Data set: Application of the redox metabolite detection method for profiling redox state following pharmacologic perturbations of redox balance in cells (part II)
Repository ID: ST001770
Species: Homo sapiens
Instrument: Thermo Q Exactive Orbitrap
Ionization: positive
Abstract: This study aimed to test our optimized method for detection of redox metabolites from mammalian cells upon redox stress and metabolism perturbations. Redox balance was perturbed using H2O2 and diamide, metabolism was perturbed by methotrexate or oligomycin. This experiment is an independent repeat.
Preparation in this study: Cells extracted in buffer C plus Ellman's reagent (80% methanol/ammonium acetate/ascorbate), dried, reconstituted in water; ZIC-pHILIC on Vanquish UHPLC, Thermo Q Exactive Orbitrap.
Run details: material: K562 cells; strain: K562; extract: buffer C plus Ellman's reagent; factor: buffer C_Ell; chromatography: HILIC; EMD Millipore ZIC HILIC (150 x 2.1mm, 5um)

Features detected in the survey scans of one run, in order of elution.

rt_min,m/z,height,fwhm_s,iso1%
6.35,413.141,6.8e5,15,12
6.35,423.187,5.5e5,11,28
6.35,709.196,4.2e5,19,41
6.35,227.102,1.9e5,17,-
6.35,181.053,1.8e5,9,-
6.35,303.056,1.3e5,13,-
6.35,140.002,1.1e5,19,-
6.35,368.148,9.4e4,15,-
6.35,214.126,8.4e4,39,-
6.35,98.984,5.4e4,9,-
6.39,675.084,1.0e6,9,30
6.39,262.128,7.6e5,9,-
6.39,102.055,6.9e5,15,-
6.39,255.108,6.6e5,11,-
6.39,171.076,5.4e5,11,-
6.39,253.129,5.1e5,13,-
6.39,245.149,3.4e5,15,-
6.39,170.117,3.1e5,15,-
6.39,392.057,3.1e5,9,-
6.39,174.076,3.1e5,11,-
6.39,217.118,3.1e5,13,-
6.39,375.031,3.0e5,9,-
6.39,230.113,2.8e5,13,-
6.39,426.081,2.7e5,9,-
6.39,131.047,2.6e5,9,-
6.39,346.110,2.5e5,9,-
6.39,327.166,1.5e5,11,-
6.39,367.149,1.3e5,9,-
6.39,341.181,1.2e5,11,-
6.39,111.092,9.9e4,76,-
6.39,445.977,8.6e4,26,-
6.39,231.097,7.7e4,11,-
6.39,150.112,6.9e4,52,-
6.39,209.023,6.1e4,9,-
6.39,282.221,5.6e4,24,-
6.39,242.158,5.2e4,26,-
6.42,404.960,1.1e6,9,-
6.42,112.050,6.9e5,13,-
6.42,600.074,6.3e5,9,24
6.42,244.092,6.3e5,13,12
6.42,371.192,6.3e5,11,-
6.42,120.065,6.0e5,13,-
6.42,244.079,5.3e5,15,-
6.42,776.965,5.2e5,9,37
6.42,168.011,5.1e5,9,-
6.42,130.045,4.3e5,9,-
6.42,130.054,3.7e5,9,-
6.42,115.123,3.3e5,80,-
6.42,204.044,3.2e5,28,-
6.42,203.103,2.9e5,24,-
6.42,144.065,2.6e5,11,-
6.42,251.069,2.4e5,6,-
6.42,413.008,2.3e5,9,-
6.42,266.074,1.9e5,17,-
6.42,806.941,1.7e5,15,-
6.42,201.123,1.6e5,11,-
6.42,784.958,1.6e5,9,-
6.42,90.055,1.5e5,13,-
6.42,237.087,1.5e5,9,-
6.42,268.090,1.5e5,9,-
6.42,559.998,1.4e5,11,-
6.42,161.092,1.3e5,9,-
6.42,306.118,1.3e5,9,-
6.42,86.060,1.0e5,19,-
6.42,440.267,1.0e5,56,-
6.42,271.038,1.0e5,24,-
6.42,120.055,9.7e4,97,-
6.42,147.076,9.4e4,15,-
6.42,289.048,8.7e4,17,-
6.42,156.065,8.4e4,22,-
6.42,357.249,5.6e4,9,-
6.46,190.107,1.0e6,15,9
6.46,114.091,6.1e5,149,9
6.46,159.076,4.3e5,13,-
6.46,176.037,4.2e5,11,-
6.46,172.060,3.8e5,15,-
6.46,410.969,3.6e5,17,-
6.46,367.197,2.3e5,13,-
6.46,391.026,2.1e5,11,-
6.46,143.081,1.8e5,13,-
6.46,186.076,1.7e5,48,-
6.46,175.108,1.1e5,9,-
6.46,285.082,1.1e5,9,-
6.46,307.064,9.8e4,9,-
6.46,337.030,9.5e4,52,-
6.46,128.071,8.5e4,33,-
6.46,412.062,7.8e4,9,-
6.46,220.118,6.9e4,41,-
6.50,119.016,5.7e5,13,-
6.50,222.097,1.9e5,54,-
6.50,224.113,1.2e5,20,-
6.50,136.043,1.0e5,9,-
6.50,561.994,7.8e4,9,-
6.50,168.065,6.9e4,28,-
6.50,284.098,5.1e4,11,-
6.50,226.025,4.8e4,11,-
6.53,106.050,3.9e5,11,-
6.53,177.113,9.5e4,63,-
6.53,170.042,8.7e4,11,-
6.53,153.091,6.8e4,13,-
